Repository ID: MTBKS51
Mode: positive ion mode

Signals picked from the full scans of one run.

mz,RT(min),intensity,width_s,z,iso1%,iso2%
396.345,15.00,5.7e1,4,-,-,-
546.508,15.00,5.5e1,4,-,-,-
380.325,15.00,5.3e1,10,-,-,-
436.389,15.00,4.8e1,4,-,-,-
620.608,15.00,4.3e1,9,-,-,-
488.423,15.00,3.7e1,8,-,-,-
506.468,15.01,8.5e1,7,-,-,-
608.603,15.01,5.2e1,5,-,-,-
517.448,15.01,4.3e1,10,-,-,-
499.399,15.01,3.6e1,6,-,-,-
291.256,15.01,3.3e1,5,-,-,-
500.414,15.01,3.2e1,6,-,-,-
522.495,15.02,7.4e1,5,-,-,-
495.470,15.02,5.8e1,9,-,-,-
470.470,15.02,5.3e1,8,-,-,-
533.486,15.02,4.3e1,6,-,-,-
659.529,15.02,4.1e1,6,-,-,-
554.568,15.02,3.5e1,5,-,-,-
435.367,15.02,3.2e1,13,-,-,-
467.438,15.03,5.1e1,12,-,-,-
509.484,15.03,4.8e1,9,-,-,-
518.466,15.04,6.8e1,6,-,-,-
502.431,15.04,5.4e1,8,-,-,-
746.576,15.04,5.3e1,6,-,-,-
615.498,15.04,5.1e1,10,-,-,-
149.027,15.04,4.4e1,10,-,-,-
560.518,15.04,4.1e1,9,-,-,-
686.545,15.04,4.1e1,5,-,-,-
452.409,15.04,1.0e2,14,-,-,-
440.363,15.04,9.9e1,9,-,-,-
542.441,15.04,7.5e1,7,-,-,-
456.452,15.04,6.2e1,13,-,-,-
571.461,15.04,5.1e1,4,-,-,-
624.641,15.04,3.8e1,6,-,-,-
336.306,15.04,3.2e1,5,-,-,-
558.489,15.05,6.5e1,5,-,-,-
530.471,15.05,6.5e1,6,-,-,-
527.439,15.05,5.1e1,7,-,-,-
544.488,15.05,5.1e1,5,-,-,-
618.608,15.05,3.8e1,3,-,-,-
313.907,15.05,3.6e1,24,-,-,-
466.439,15.06,1.0e2,4,-,-,-
584.489,15.06,5.9e1,5,-,-,-
590.559,15.06,5.3e1,10,-,-,-
594.606,15.06,5.0e1,4,-,-,-
523.504,15.06,3.8e1,7,-,-,-
545.483,15.06,3.7e1,5,-,-,-
447.361,15.06,3.4e1,7,-,-,-
223.990,15.07,1.2e2,18,1,24,-
658.519,15.07,9.2e1,13,-,-,-
454.377,15.07,8.1e1,7,-,-,-
464.426,15.07,7.2e1,5,-,-,-
485.382,15.07,4.7e1,3,-,-,-
672.528,15.07,4.1e1,3,-,-,-
426.401,15.07,3.9e1,4,-,-,-
478.439,15.08,9.6e1,3,-,-,-
548.509,15.08,7.8e1,4,-,-,-
507.466,15.08,6.8e1,5,-,-,-
588.545,15.08,5.2e1,3,-,-,-
604.577,15.08,4.8e1,6,-,-,-
632.609,15.08,4.0e1,6,-,-,-
553.551,15.08,3.1e1,3,-,-,-
550.528,15.09,6.9e1,10,-,-,-
606.598,15.09,5.9e1,8,-,-,-
602.562,15.09,5.2e1,5,-,-,-
453.790,15.09,5.0e1,8,-,-,-
616.472,15.09,4.9e1,11,-,-,-
286.906,15.09,4.6e1,9,-,-,-
531.477,15.09,4.4e1,5,-,-,-
488.413,15.09,4.2e1,5,-,-,-
464.418,15.09,6.9e1,3,-,-,-
512.414,15.09,6.2e1,5,-,-,-
494.814,15.09,5.5e1,11,-,-,-
409.360,15.09,3.7e1,5,-,-,-
335.274,15.10,7.1e1,6,-,-,-
516.455,15.10,6.1e1,19,-,-,-
461.381,15.10,3.2e1,4,-,-,-
848.642,15.10,3.1e1,5,-,-,-
284.912,15.11,8.5e1,15,-,-,-
498.403,15.11,7.0e1,22,-,-,-
422.376,15.11,6.4e1,11,-,-,-
465.414,15.11,6.3e1,8,-,-,-
584.500,15.11,6.2e1,3,-,-,-
479.439,15.11,5.7e1,19,-,-,-
241.886,15.11,5.4e1,9,-,-,-
621.278,15.11,5.3e1,3,-,-,-
380.332,15.11,5.2e1,7,-,-,-
648.645,15.11,3.7e1,9,-,-,-
151.952,15.11,3.2e1,7,-,-,-
702.541,15.12,7.7e1,32,-,-,-
408.365,15.12,6.0e1,8,-,-,-
487.378,15.12,5.5e1,14,-,-,-
149.025,15.12,5.4e1,36,-,-,-
154.980,15.12,4.8e1,8,-,-,-
615.487,15.12,4.3e1,4,-,-,-
174.963,15.12,3.9e1,8,-,-,-
434.373,15.12,3.5e1,8,-,-,-
526.534,15.12,3.5e1,8,-,-,-
522.506,15.13,8.0e1,7,-,-,-
498.500,15.13,6.5e1,4,-,-,-
453.410,15.13,5.5e1,5,-,-,-
149.954,15.13,5.1e1,17,-,-,-
476.426,15.13,5.0e1,4,-,-,-
804.602,15.13,4.9e1,9,-,-,-
421.346,15.13,4.4e1,5,-,-,-
575.532,15.13,3.6e1,6,-,-,-
407.338,15.13,3.5e1,7,-,-,-
570.466,15.14,1.2e2,18,-,-,-
112.519,15.14,1.1e2,51,-,-,-
243.887,15.14,9.9e1,34,-,-,-
476.418,15.14,7.7e1,8,-,-,-
540.452,15.14,6.2e1,3,-,-,-
580.582,15.14,5.9e1,4,-,-,-
544.493,15.14,5.7e1,4,-,-,-
484.488,15.14,5.1e1,8,-,-,-
436.383,15.14,4.7e1,6,-,-,-
111.280,15.14,4.4e1,19,-,-,-
557.471,15.14,4.3e1,4,-,-,-
448.388,15.14,4.3e1,12,-,-,-
527.437,15.14,3.9e1,3,-,-,-
834.620,15.14,3.1e1,3,-,-,-
492.458,15.15,1.1e2,10,-,-,-
115.967,15.15,7.7e1,48,-,-,-
498.396,15.15,7.4e1,5,-,-,-
493.463,15.15,6.6e1,8,-,-,-
560.516,15.15,5.9e1,4,-,-,-
113.966,15.15,5.5e1,11,-,-,-
436.394,15.15,5.3e1,8,-,-,-
760.593,15.15,4.8e1,10,-,-,-
510.405,15.15,4.7e1,8,-,-,-
286.909,15.15,4.6e1,4,-,-,-
419.338,15.15,4.3e1,12,-,-,-
469.455,15.15,4.0e1,4,-,-,-
514.431,15.15,3.7e1,3,-,-,-
672.643,15.15,3.2e1,7,-,-,-
532.478,15.15,8.9e1,4,-,-,-
542.439,15.15,7.8e1,3,-,-,-
445.327,15.15,7.4e1,8,-,-,-
535.493,15.15,6.0e1,6,-,-,-
245.885,15.15,5.2e1,11,-,-,-
475.407,15.15,5.1e1,11,-,-,-
582.599,15.15,4.9e1,5,-,-,-
497.489,15.15,4.8e1,6,-,-,-
412.381,15.15,4.2e1,7,-,-,-
481.457,15.16,5.7e1,7,-,-,-
463.408,15.16,4.4e1,5,-,-,-
605.581,15.16,3.6e1,4,-,-,-
650.660,15.16,3.5e1,8,-,-,-
183.965,15.16,3.2e1,7,-,-,-
464.420,15.17,7.2e1,16,-,-,-
401.287,15.17,5.4e1,2,-,-,-
632.606,15.17,4.3e1,5,-,-,-
463.399,15.17,4.2e1,6,-,-,-
185.990,15.17,3.2e1,11,-,-,-
658.515,15.18,1.0e2,7,-,-,-
507.473,15.18,7.3e1,12,-,-,-
670.607,15.18,4.9e1,6,-,-,-
313.911,15.18,4.8e1,4,-,-,-
559.494,15.18,4.6e1,5,-,-,-
270.282,15.18,3.4e1,13,-,-,-
614.490,15.19,1.1e2,35,-,-,-
564.543,15.19,7.5e1,12,-,-,-
450.402,15.19,5.9e1,16,-,-,-
468.378,15.19,5.2e1,5,-,-,-
425.378,15.19,4.3e1,8,-,-,-
659.531,15.19,4.2e1,4,-,-,-
555.457,15.19,3.7e1,3,-,-,-
428.418,15.19,3.6e1,5,-,-,-
426.408,15.19,3.4e1,4,-,-,-
478.438,15.20,9.1e1,32,-,-,-
462.404,15.20,5.5e1,18,-,-,-
411.352,15.20,5.2e1,8,-,-,-
503.426,15.20,4.9e1,4,-,-,-
644.622,15.20,3.4e1,8,-,-,-
530.465,15.20,7.7e1,9,-,-,-
554.564,15.20,4.8e1,7,-,-,-
616.461,15.20,4.5e1,3,-,-,-
415.306,15.20,3.5e1,4,-,-,-
291.251,15.20,3.3e1,7,-,-,-
730.569,15.20,3.3e1,9,-,-,-
420.358,15.20,3.1e1,6,-,-,-
538.531,15.21,7.6e1,10,-,-,-
479.433,15.21,6.5e1,11,-,-,-
302.901,15.21,4.1e1,4,-,-,-
291.257,15.21,3.8e1,7,-,-,-
678.262,15.21,3.7e1,10,-,-,-
114.017,15.21,3.7e1,26,-,-,-
410.355,15.22,9.5e1,27,-,-,-
498.506,15.22,6.5e1,4,-,-,-
537.510,15.22,6.0e1,10,-,-,-
453.784,15.22,5.6e1,26,-,-,-
286.910,15.22,4.9e1,7,-,-,-
660.645,15.22,4.1e1,14,-,-,-
429.325,15.22,3.6e1,5,-,-,-
113.017,15.23,1.2e2,52,-,-,-
588.541,15.23,6.3e1,4,-,-,-
574.530,15.23,6.1e1,13,-,-,-
101.509,15.23,5.8e1,41,-,-,-
436.379,15.23,5.4e1,7,-,-,-
241.888,15.23,5.2e1,7,-,-,-
760.573,15.23,4.9e1,6,-,-,-
551.528,15.23,4.6e1,4,-,-,-
487.375,15.23,4.6e1,4,-,-,-
117.962,15.23,4.3e1,29,-,-,-
447.363,15.23,3.9e1,5,-,-,-
381.207,15.23,3.4e1,9,-,-,-
458.367,15.23,3.3e1,8,-,-,-
673.544,15.23,3.3e1,6,-,-,-
186.984,15.24,1.2e2,8,-,-,-
438.386,15.24,9.6e1,8,-,-,-
512.412,15.24,7.5e1,10,-,-,-
622.625,15.24,6.0e1,13,-,-,-
245.881,15.24,5.0e1,11,-,-,-
456.451,15.24,4.9e1,6,-,-,-
313.907,15.24,4.6e1,10,-,-,-
474.401,15.24,3.9e1,6,-,-,-
577.556,15.25,4.5e1,3,-,-,-
411.363,15.25,4.5e1,5,-,-,-
426.400,15.25,3.6e1,11,-,-,-
490.438,15.26,8.2e1,36,-,-,-
145.958,15.26,7.6e1,16,-,-,-
165.992,15.26,7.5e1,27,-,-,-
529.433,15.26,7.5e1,16,-,-,-
493.455,15.26,7.0e1,5,-,-,-
544.489,15.26,6.6e1,9,-,-,-
511.499,15.26,5.4e1,3,-,-,-
477.418,15.26,5.0e1,23,-,-,-
703.548,15.26,4.8e1,13,-,-,-
357.263,15.26,4.7e1,5,-,-,-
585.503,15.26,4.7e1,9,-,-,-
596.621,15.26,4.2e1,9,-,-,-
500.405,15.26,3.9e1,5,-,-,-
471.356,15.26,3.8e1,6,-,-,-
619.437,15.26,3.3e1,5,-,-,-
559.504,15.26,3.2e1,4,-,-,-
608.613,15.26,6.1e1,3,-,-,-
442.437,15.26,4.6e1,14,-,-,-
183.968,15.26,3.3e1,15,-,-,-
518.473,15.27,1.0e2,29,-,-,-
658.511,15.27,1.0e2,8,-,-,-
512.519,15.27,6.7e1,13,-,-,-
519.472,15.27,6.3e1,15,-,-,-
547.498,15.27,5.9e1,11,-,-,-
634.616,15.27,5.8e1,8,-,-,-
483.474,15.27,5.6e1,10,-,-,-
540.548,15.27,5.5e1,20,-,-,-
467.444,15.27,5.0e1,14,-,-,-
595.594,15.27,4.7e1,5,-,-,-
543.456,15.27,4.6e1,4,-,-,-
660.628,15.27,4.5e1,7,-,-,-
273.169,15.27,3.4e1,7,-,-,-
674.517,15.27,3.3e1,4,-,-,-
468.456,15.28,9.8e1,4,-,-,-
494.809,15.28,6.6e1,9,-,-,-
505.448,15.28,5.7e1,6,-,-,-
553.547,15.28,4.0e1,12,-,-,-
568.463,15.28,3.5e1,8,-,-,-
282.285,15.28,3.3e1,6,-,-,-
504.456,15.29,8.5e1,30,-,-,-
470.472,15.29,7.9e1,19,1,46,-
482.402,15.29,7.5e1,4,-,-,-
558.499,15.29,6.8e1,7,-,-,-
497.488,15.29,6.2e1,7,-,-,-
491.432,15.29,6.0e1,19,-,-,-
146.983,15.29,5.3e1,13,-,-,-
101.011,15.29,5.2e1,17,-,-,-
599.510,15.29,5.1e1,5,-,-,-
453.419,15.29,4.9e1,6,-,-,-
425.373,15.29,3.8e1,6,-,-,-
446.365,15.29,3.7e1,4,-,-,-
663.471,15.29,3.6e1,3,-,-,-
572.440,15.30,7.4e1,4,-,-,-
113.967,15.30,5.7e1,31,-,-,-
539.539,15.30,3.7e1,4,-,-,-
500.514,15.30,3.7e1,4,-,-,-
584.482,15.31,8.9e1,11,-,-,-
100.013,15.31,8.4e1,44,-,-,-
530.470,15.31,7.8e1,4,-,-,-
516.451,15.31,7.1e1,18,-,-,-
451.394,15.31,5.2e1,5,-,-,-
676.661,15.31,3.5e1,4,-,-,-
510.500,15.31,1.2e2,16,-,-,-
482.472,15.31,1.1e2,4,-,-,-
600.514,15.31,8.6e1,5,-,-,-
498.502,15.31,7.2e1,4,-,-,-
490.445,15.31,7.2e1,4,-,-,-
537.525,15.31,6.3e1,3,-,-,-
622.634,15.31,6.2e1,5,-,-,-
527.436,15.31,6.0e1,9,-,-,-
502.422,15.31,5.2e1,4,-,-,-
624.643,15.31,4.8e1,3,-,-,-
224.992,15.31,4.0e1,14,-,-,-
110.019,15.32,9.6e1,47,-,-,-
606.586,15.32,7.8e1,7,-,-,-
557.475,15.32,5.0e1,3,-,-,-
363.292,15.32,3.9e1,7,-,-,-
431.342,15.32,3.2e1,3,-,-,-
243.887,15.33,1.1e2,47,-,-,-
141.960,15.33,1.1e2,16,-,-,-
410.351,15.33,8.8e1,7,-,-,-
462.405,15.33,5.8e1,5,-,-,-
241.884,15.33,5.2e1,3,-,-,-
435.368,15.33,4.7e1,4,-,-,-
513.420,15.33,4.3e1,23,-,-,-
690.672,15.33,3.8e1,3,-,-,-
554.174,15.33,3.4e1,7,-,-,-
480.448,15.34,1.2e2,4,-,-,-
536.520,15.34,1.2e2,16,-,-,-
628.522,15.34,9.9e1,5,-,-,-
542.444,15.34,9.7e1,11,-,-,-
445.331,15.34,7.4e1,4,-,-,-
616.471,15.34,6.1e1,3,-,-,-
453.408,15.34,5.4e1,3,-,-,-
511.511,15.34,5.3e1,4,-,-,-
630.605,15.34,4.6e1,6,-,-,-
660.506,15.34,4.1e1,4,-,-,-
313.247,15.34,3.4e1,6,-,-,-
555.176,15.34,3.3e1,5,-,-,-
371.103,15.35,8.0e1,8,-,-,-
501.404,15.35,6.1e1,10,-,-,-
599.500,15.35,4.7e1,4,-,-,-
495.471,15.36,9.1e1,18,-,-,-
580.583,15.36,8.7e1,9,-,-,-
606.598,15.36,8.4e1,15,-,-,-
142.992,15.36,6.6e1,48,-,-,-
380.326,15.36,6.5e1,12,-,-,-
145.959,15.36,6.3e1,12,-,-,-
526.538,15.36,5.8e1,7,-,-,-
450.396,15.36,5.3e1,5,-,-,-
451.387,15.36,5.3e1,4,-,-,-
650.645,15.36,4.5e1,5,-,-,-
433.351,15.36,4.1e1,10,-,-,-
415.307,15.36,4.0e1,6,-,-,-
372.109,15.36,3.3e1,7,-,-,-
492.454,15.36,1.1e2,15,-,-,-
562.527,15.36,9.5e1,5,-,-,-
523.502,15.36,8.6e1,12,-,-,-
537.518,15.36,7.5e1,3,-,-,-
618.603,15.36,6.3e1,4,-,-,-
790.598,15.36,4.7e1,12,-,-,-
514.436,15.36,4.3e1,7,-,-,-
420.358,15.36,3.9e1,8,-,-,-
584.490,15.37,9.3e1,6,-,-,-
530.464,15.37,9.2e1,13,-,-,-
490.428,15.37,7.5e1,4,-,-,-
582.594,15.37,6.0e1,13,-,-,-
494.809,15.37,5.7e1,4,-,-,-
439.392,15.37,5.0e1,5,-,-,-
442.438,15.37,4.5e1,8,-,-,-
488.416,15.37,4.1e1,5,-,-,-
174.961,15.37,3.6e1,9,-,-,-
302.901,15.37,3.4e1,11,-,-,-
446.366,15.37,3.4e1,6,-,-,-
672.633,15.37,3.3e1,5,-,-,-
223.989,15.38,1.1e2,15,-,-,-
556.463,15.38,9.6e1,9,-,-,-
594.593,15.38,8.6e1,23,-,-,-
527.441,15.38,6.3e1,4,-,-,-
543.458,15.38,6.2e1,6,-,-,-
670.586,15.38,5.6e1,5,-,-,-
393.320,15.38,4.2e1,6,-,-,-
575.424,15.38,4.0e1,5,-,-,-
760.583,15.38,3.9e1,12,-,-,-
608.606,15.39,7.4e1,3,-,-,-
465.412,15.39,6.1e1,10,-,-,-
579.563,15.39,5.2e1,8,-,-,-
644.626,15.39,4.5e1,5,-,-,-
643.471,15.39,3.7e1,4,-,-,-
502.429,15.40,7.4e1,10,-,-,-
603.563,15.40,4.9e1,3,-,-,-
457.356,15.40,4.8e1,4,-,-,-
471.480,15.40,3.2e1,3,-,-,-
452.406,15.41,1.1e2,12,-,-,-
284.909,15.41,8.5e1,13,-,-,-
588.545,15.41,7.3e1,5,-,-,-
587.533,15.41,6.0e1,7,-,-,-
517.442,15.41,5.7e1,6,-,-,-
473.373,15.41,5.3e1,10,-,-,-
515.424,15.41,4.7e1,5,-,-,-
664.672,15.41,4.2e1,9,-,-,-
354.287,15.41,4.1e1,5,-,-,-
500.421,15.41,3.7e1,3,-,-,-
149.951,15.41,3.4e1,3,-,-,-
481.456,15.42,8.3e1,9,-,-,-
568.578,15.42,7.8e1,11,-,-,-
540.444,15.42,7.7e1,9,-,-,-
422.369,15.42,7.4e1,11,-,-,-
475.402,15.42,6.1e1,20,-,-,-
577.543,15.42,6.0e1,14,-,-,-
463.397,15.42,5.5e1,13,-,-,-
379.308,15.42,5.1e1,15,-,-,-
241.887,15.42,5.0e1,3,-,-,-
581.588,15.42,4.3e1,6,-,-,-
591.562,15.42,4.2e1,14,-,-,-
103.959,15.42,3.9e1,31,-,-,-
338.344,15.42,3.5e1,9,-,-,-
555.566,15.42,3.5e1,11,-,-,-
256.913,15.42,3.2e1,3,-,-,-
554.457,15.42,7.9e1,3,-,-,-
702.535,15.42,7.7e1,3,-,-,-
